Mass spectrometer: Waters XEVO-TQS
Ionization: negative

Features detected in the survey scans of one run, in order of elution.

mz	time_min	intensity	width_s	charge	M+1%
226.810	21.23	3.2e6	40	-	-
227.450	21.27	3.5e6	11	-	-
296.907	21.32	4.1e6	100	-	-
280.967	21.32	3.6e6	61	-	-
138.145	21.32	3.6e6	61	-	-
281.095	21.32	3.4e6	24	-	-
283.784	21.32	2.8e6	29	-	-
220.856	21.36	4.0e6	32	-	-
311.630	21.36	3.5e6	16	-	-
227.066	21.40	4.0e6	71	-	-
184.815	21.40	3.8e6	82	-	-
138.081	21.40	3.6e6	29	-	-
198.771	21.40	3.6e6	13	-	-
269.444	21.40	3.2e6	50	-	-
298.955	21.40	3.2e6	45	-	-
151.077	21.45	4.3e6	32	-	-
309.581	21.45	3.9e6	116	-	-
264.579	21.45	3.8e6	82	-	-
173.100	21.45	3.8e6	34	-	-
267.972	21.45	3.7e6	24	-	-
140.642	21.45	3.6e6	100	-	-
295.242	21.45	3.0e6	21	-	-
150.949	21.45	2.5e6	32	-	-
221.113	21.49	4.4e6	87	-	-
220.984	21.49	3.9e6	21	-	-
168.554	21.49	2.9e6	16	-	-
311.758	21.49	2.5e6	18	-	-
284.040	21.54	4.2e6	45	-	-
158.631	21.54	3.8e6	42	-	-
298.891	21.54	3.5e6	21	-	-
275.270	21.58	4.0e6	82	-	-
295.050	21.58	3.8e6	29	-	-
137.889	21.58	3.6e6	50	-	-
268.676	21.58	3.5e6	29	-	-
253.121	21.58	2.9e6	26	-	-
312.206	21.62	3.1e6	74	-	-
231.675	21.62	3.1e6	21	-	-
311.950	21.62	3.0e6	13	-	-
296.843	21.67	4.2e6	113	-	-
185.839	21.67	3.6e6	21	-	-
137.697	21.67	3.5e6	32	-	-
198.707	21.67	3.0e6	18	-	-
312.078	21.71	4.3e6	103	-	-
185.903	21.71	4.0e6	21	-	-
312.142	21.71	3.8e6	40	-	-
248.959	21.71	3.1e6	71	-	-
248.895	21.71	3.1e6	26	-	-
256.065	21.71	3.0e6	18	-	-
242.110	21.76	3.6e6	16	-	-
212.918	21.76	3.5e6	16	-	-
274.566	21.76	3.3e6	40	-	-
241.790	21.76	2.8e6	26	-	-
255.809	21.80	4.3e6	47	-	-
199.283	21.80	4.1e6	37	-	-
119.195	21.80	3.8e6	29	-	-
226.746	21.80	3.7e6	18	-	-
238.717	21.80	3.1e6	18	-	-
150.885	21.80	2.9e6	40	-	-
309.773	21.84	4.4e6	177	-	-
239.165	21.84	4.2e6	47	-	-
276.934	21.84	3.8e6	97	-	-
296.778	21.84	3.7e6	58	-	-
157.351	21.84	3.6e6	32	-	-
241.534	21.84	3.5e6	40	-	-
283.848	21.84	3.4e6	26	-	-
281.159	21.84	3.4e6	21	-	-
396.958	21.84	2.5e6	18	-	-
220.920	21.89	4.5e6	63	-	-
118.811	21.89	3.6e6	124	-	-
255.745	21.89	2.5e6	13	-	-
311.886	21.93	4.1e6	26	-	-
248.831	21.93	4.1e6	24	-	-
238.781	21.93	3.8e6	32	-	-
158.951	21.93	3.5e6	79	-	-
151.141	21.93	3.5e6	34	-	-
299.147	21.97	4.2e6	40	-	-
296.715	21.97	4.0e6	32	-	-
256.513	21.97	3.1e6	34	-	-
159.015	22.02	4.4e6	169	-	-
274.758	22.02	4.2e6	111	-	-
275.206	22.02	3.9e6	50	-	-
213.110	22.02	3.8e6	21	-	-
298.635	22.02	3.4e6	42	-	-
352.982	22.02	3.0e6	74	-	-
200.563	22.02	2.9e6	24	-	-
267.844	22.06	4.0e6	50	-	-
185.071	22.06	3.9e6	45	-	-
297.355	22.06	3.8e6	32	-	-
220.984	22.06	3.7e6	21	-	-
174.956	22.06	3.3e6	45	-	-
396.894	22.06	2.6e6	26	-	-
280.839	22.06	2.6e6	16	-	-
158.759	22.11	3.9e6	171	-	-
311.630	22.11	3.2e6	16	-	-
294.922	22.11	3.2e6	21	-	-
185.135	22.11	3.0e6	63	-	-
133.728	22.11	3.0e6	32	-	-
218.104	22.11	2.6e6	21	-	-
311.950	22.15	4.5e6	32	-	-
119.067	22.15	4.3e6	161	-	-
267.780	22.15	3.2e6	24	-	-
256.001	22.15	3.2e6	32	-	-
281.031	22.15	2.8e6	37	-	-
150.949	22.19	3.0e6	21	-	-
289.929	22.24	4.2e6	40	-	-
232.443	22.24	4.2e6	21	-	-
263.747	22.24	3.8e6	45	-	-
298.891	22.24	3.7e6	129	-	-
186.031	22.24	3.2e6	16	-	-
227.386	22.24	3.1e6	34	-	-
143.267	22.24	3.1e6	37	-	-
280.903	22.24	2.8e6	21	-	-
196.658	22.28	3.6e6	58	-	-
325.649	22.28	3.4e6	34	-	-
267.524	22.28	3.2e6	63	-	-
141.282	22.28	3.2e6	42	-	-
268.676	22.28	2.9e6	21	-	-
159.143	22.33	3.5e6	71	-	-
172.843	22.33	3.3e6	61	-	-
339.923	22.33	2.8e6	24	-	-
297.419	22.33	2.4e6	24	-	-
298.699	22.37	3.8e6	61	-	-
199.219	22.37	3.6e6	32	-	-
227.130	22.37	3.4e6	34	-	-
212.790	22.37	3.0e6	29	-	-
217.976	22.37	3.0e6	32	-	-
220.856	22.37	3.0e6	21	-	-
353.046	22.37	2.8e6	18	-	-
254.593	22.41	3.9e6	76	-	-
311.886	22.41	3.5e6	61	-	-
382.875	22.41	3.2e6	40	-	-
174.700	22.41	3.0e6	26	-	-
184.815	22.41	2.7e6	18	-	-
185.199	22.46	4.2e6	26	-	-
227.322	22.46	3.2e6	90	-	-
175.020	22.50	3.5e6	42	-	-
185.007	22.50	3.2e6	21	-	-
133.856	22.50	3.0e6	16	-	-
312.142	22.50	2.6e6	26	-	-
236.220	22.50	2.2e6	24	-	-
245.503	22.55	4.0e6	47	-	-
352.726	22.55	3.3e6	26	-	-
225.210	22.55	3.2e6	34	-	-
289.353	22.55	3.1e6	53	-	-
119.195	22.59	3.9e6	34	-	-
172.971	22.59	3.7e6	18	-	-
248.895	22.59	3.4e6	32	-	-
212.854	22.59	3.0e6	21	-	-
274.630	22.63	3.9e6	40	-	-
309.645	22.63	3.6e6	34	-	-
311.566	22.63	3.1e6	26	-	-
311.694	22.63	3.1e6	37	-	-
231.419	22.63	3.0e6	18	-	-
169.258	22.63	2.7e6	37	-	-
220.984	22.63	2.5e6	11	-	-
200.563	22.68	3.4e6	37	-	-
268.804	22.68	3.3e6	55	-	-
174.764	22.68	3.2e6	24	-	-
137.633	22.68	3.0e6	47	-	-
213.110	22.68	2.9e6	37	-	-
201.331	22.68	2.7e6	24	-	-
299.019	22.72	4.4e6	155	-	-
298.955	22.72	4.2e6	153	-	-
140.770	22.72	3.9e6	158	-	-
275.078	22.72	3.8e6	92	-	-
310.413	22.72	3.7e6	76	-	-
299.147	22.72	3.5e6	13	-	-
296.778	22.72	3.5e6	45	-	-
174.636	22.72	3.3e6	21	-	-
185.903	22.72	3.3e6	45	-	-
311.758	22.72	2.8e6	29	-	-
143.011	22.77	3.8e6	37	-	-
269.380	22.77	3.6e6	18	-	-
179.373	22.77	3.5e6	55	-	-
267.780	22.77	3.5e6	26	-	-
212.982	22.77	3.1e6	29	-	-
285.960	22.77	2.8e6	16	-	-
175.148	22.77	2.7e6	26	-	-
274.950	22.81	4.5e6	58	-	-
267.908	22.81	4.0e6	32	-	-
142.883	22.81	3.7e6	16	-	-
294.794	22.81	3.3e6	21	-	-
382.811	22.81	2.7e6	11	-	-
137.953	22.81	2.6e6	18	-	-
236.156	22.81	2.4e6	34	-	-
312.270	22.85	2.9e6	58	-	-
137.825	22.90	4.3e6	79	-	-
199.155	22.90	4.2e6	24	-	-
158.631	22.90	3.6e6	29	-	-
267.588	22.90	3.6e6	16	-	-
298.571	22.90	3.4e6	45	-	-
269.252	22.90	3.4e6	92	-	-
268.100	22.90	3.1e6	16	-	-
267.844	22.90	2.9e6	26	-	-
243.518	22.90	2.8e6	40	-	-
217.848	22.94	4.2e6	13	-	-
220.984	22.94	4.0e6	26	-	-
267.524	22.94	3.9e6	18	-	-
138.081	22.94	3.9e6	55	-	-
311.950	22.94	3.5e6	37	-	-
118.939	22.98	3.8e6	79	-	-
276.934	22.98	3.6e6	26	-	-
159.207	22.98	3.2e6	18	-	-
289.737	22.98	3.2e6	29	-	-
293.450	22.98	3.2e6	61	-	-
159.143	22.98	3.0e6	26	-	-
212.918	22.98	2.9e6	21	-	-
296.907	23.03	4.2e6	50	-	-
226.938	23.03	3.1e6	32	-	-
353.046	23.03	2.2e6	11	-	-
268.676	23.07	3.9e6	71	-	-
186.031	23.07	3.5e6	16	-	-
197.106	23.07	3.3e6	32	-	-
143.075	23.07	3.1e6	34	-	-
277.126	23.07	2.7e6	26	-	-
339.539	23.12	3.5e6	92	-	-
172.907	23.12	3.5e6	24	-	-
185.775	23.12	3.4e6	45	-	-
383.003	23.12	3.3e6	18	-	-
286.088	23.12	3.2e6	21	-	-
270.725	23.12	3.0e6	37	-	-
263.939	23.12	2.8e6	24	-	-
380.699	23.12	2.6e6	16	-	-
140.706	23.16	4.2e6	18	-	-
171.371	23.16	3.6e6	18	-	-
170.731	23.16	3.5e6	71	-	-
185.839	23.16	3.4e6	63	-	-
265.347	23.16	3.3e6	32	-	-
285.704	23.16	3.3e6	16	-	-
227.194	23.16	3.1e6	45	-	-
382.811	23.16	2.8e6	18	-	-
233.276	23.20	4.2e6	53	-	-
220.920	23.20	3.6e6	34	-	-
297.291	23.20	3.0e6	11	-	-
295.178	23.20	2.9e6	32	-	-
220.856	23.20	2.7e6	42	-	-
297.355	23.20	2.7e6	18	-	-
275.206	23.20	2.7e6	16	-	-
116.506	23.25	3.8e6	26	-	-
297.163	23.25	3.7e6	50	-	-
255.617	23.25	3.7e6	26	-	-
309.581	23.25	3.2e6	26	-	-
218.168	23.25	2.9e6	24	-	-
185.071	23.25	2.9e6	61	-	-
133.920	23.25	2.8e6	18	-	-
289.481	23.25	2.7e6	21	-	-
294.730	23.25	2.4e6	16	-	-
255.681	23.25	2.4e6	21	-	-
285.960	23.25	2.3e6	16	-	-
239.037	23.29	3.9e6	40	-	-
243.326	23.29	3.8e6	16	-	-
117.211	23.29	3.0e6	29	-	-
221.177	23.29	2.9e6	37	-	-
217.528	23.29	2.8e6	37	-	-
240.637	23.34	4.3e6	42	-	-
227.130	23.34	4.1e6	29	-	-
174.828	23.34	3.7e6	34	-	-
242.238	23.34	3.5e6	18	-	-
236.092	23.34	3.5e6	37	-	-
276.870	23.34	3.2e6	42	-	-
312.142	23.34	2.9e6	45	-	-
289.865	23.38	4.3e6	84	-	-
158.951	23.38	4.2e6	100	-	-
289.417	23.38	4.1e6	47	-	-
383.068	23.38	3.4e6	16	-	-
381.147	23.38	3.2e6	26	-	-
158.695	23.38	3.1e6	66	-	-
143.011	23.38	3.1e6	37	-	-
240.573	23.38	3.0e6	21	-	-
186.095	23.42	4.0e6	42	-	-
158.631	23.42	3.3e6	21	-	-
296.650	23.42	3.0e6	26	-	-
185.711	23.42	2.9e6	26	-	-
217.720	23.47	3.5e6	113	-	-
380.891	23.47	3.4e6	32	-	-
245.375	23.47	2.6e6	24	-	-
140.642	23.51	4.3e6	26	-	-
231.483	23.51	4.1e6	34	-	-
312.206	23.51	3.4e6	58	-	-
275.142	23.51	3.4e6	21	-	-
241.854	23.51	3.3e6	32	-	-
267.908	23.51	3.0e6	42	-	-
276.742	23.51	2.4e6	13	-	-
185.903	23.56	4.0e6	58	-	-
274.950	23.56	3.9e6	55	-	-
158.823	23.56	3.6e6	116	-	-
227.002	23.56	3.4e6	26	-	-
114.458	23.56	3.3e6	71	-	-
198.835	23.56	3.3e6	29	-	-
199.155	23.56	3.3e6	16	-	-
381.083	23.56	2.7e6	37	-	-
186.223	23.56	2.6e6	24	-	-
172.715	23.56	2.6e6	18	-	-
118.875	23.60	4.0e6	40	-	-
235.836	23.60	3.6e6	24	-	-
201.331	23.60	3.4e6	21	-	-
137.889	23.60	3.3e6	53	-	-
289.673	23.60	3.1e6	16	-	-
212.982	23.64	3.8e6	63	-	-
299.211	23.64	3.8e6	137	-	-
140.706	23.64	3.6e6	37	-	-
263.555	23.64	3.0e6	37	-	-
269.316	23.64	2.8e6	21	-	-
212.854	23.64	2.5e6	18	-	-
265.283	23.69	4.4e6	18	-	-
296.843	23.69	3.7e6	24	-	-
264.067	23.69	3.6e6	76	-	-
298.443	23.69	3.2e6	16	-	-
289.801	23.69	3.1e6	24	-	-
311.566	23.69	2.9e6	61	-	-
143.203	23.69	2.9e6	24	-	-
221.113	23.73	3.5e6	24	-	-
299.147	23.73	3.4e6	61	-	-
310.477	23.73	3.3e6	40	-	-
339.475	23.73	2.9e6	26	-	-
267.588	23.73	2.9e6	21	-	-
150.821	23.73	2.5e6	24	-	-
151.013	23.78	3.2e6	37	-	-
382.619	23.78	3.2e6	21	-	-
218.232	23.78	3.1e6	69	-	-
264.579	23.78	2.9e6	37	-	-
138.081	23.78	2.8e6	29	-	-
242.302	23.78	2.4e6	18	-	-
172.843	23.82	3.9e6	50	-	-
298.635	23.82	3.8e6	103	-	-
274.566	23.82	3.8e6	29	-	-
175.148	23.82	3.6e6	61	-	-
137.953	23.82	3.5e6	34	-	-
173.036	23.82	2.9e6	47	-	-
267.972	23.86	3.9e6	113	-	-
309.837	23.86	3.8e6	66	-	-
115.226	23.86	3.6e6	55	-	-
382.940	23.86	3.5e6	32	-	-
241.982	23.86	3.4e6	18	-	-
286.088	23.86	3.3e6	45	-	-
174.892	23.86	3.0e6	24	-	-
140.642	23.86	2.9e6	21	-	-
116.506	23.86	2.4e6	16	-	-
227.386	23.86	2.3e6	18	-	-
267.460	23.91	4.1e6	29	-	-
178.541	23.91	3.3e6	50	-	-
289.481	23.95	3.9e6	45	-	-
118.811	23.95	3.5e6	37	-	-
197.106	23.95	3.3e6	21	-	-
119.131	23.95	3.2e6	18	-	-
174.700	23.95	3.2e6	53	-	-
238.845	23.95	3.1e6	53	-	-
158.567	23.95	3.0e6	24	-	-
312.078	23.95	2.9e6	45	-	-
185.647	23.95	2.7e6	58	-	-
137.761	23.99	3.5e6	24	-	-
175.020	23.99	3.4e6	58	-	-
268.612	23.99	3.0e6	18	-	-
186.095	23.99	2.8e6	45	-	-
217.592	24.04	4.2e6	29	-	-
324.560	24.04	4.1e6	84	-	-
213.046	24.04	3.5e6	55	-	-
217.528	24.08	3.9e6	29	-	-
374.490	24.08	3.1e6	21	-	-
275.206	24.08	3.1e6	42	-	-
296.907	24.13	3.9e6	45	-	-
239.165	24.13	3.6e6	34	-	-
263.811	24.13	3.4e6	74	-	-
221.177	24.13	3.2e6	32	-	-
275.142	24.13	3.1e6	18	-	-
213.110	24.17	3.8e6	55	-	-
200.563	24.17	3.6e6	76	-	-
116.506	24.17	3.6e6	40	-	-
383.003	24.17	3.3e6	16	-	-
171.371	24.17	3.2e6	40	-	-
237.373	24.17	3.1e6	66	-	-
137.953	24.17	3.0e6	29	-	-
277.062	24.17	2.7e6	32	-	-
159.015	24.21	4.3e6	58	-	-
263.619	24.21	4.0e6	18	-	-
235.772	24.21	3.7e6	18	-	-
156.711	24.21	3.3e6	34	-	-
196.786	24.21	3.1e6	34	-	-
297.291	24.21	3.0e6	18	-	-
196.914	24.21	2.8e6	32	-	-
268.100	24.26	3.4e6	16	-	-
380.955	24.26	2.8e6	21	-	-
276.934	24.30	3.2e6	47	-	-
239.229	24.30	3.1e6	58	-	-
242.110	24.30	2.9e6	26	-	-
380.763	24.30	2.9e6	32	-	-
118.875	24.30	2.6e6	29	-	-
218.296	24.30	2.6e6	24	-	-
117.211	24.35	3.4e6	37	-	-
267.780	24.35	2.5e6	11	-	-
241.790	24.39	2.7e6	18	-	-
219.960	24.39	2.3e6	21	-	-
185.967	24.43	4.0e6	74	-	-
174.828	24.43	4.0e6	63	-	-
293.450	24.43	4.0e6	34	-	-
276.870	24.43	3.6e6	34	-	-
198.963	24.43	3.4e6	21	-	-
232.443	24.43	3.3e6	18	-	-
238.653	24.43	3.1e6	26	-	-
238.973	24.43	3.0e6	37	-	-
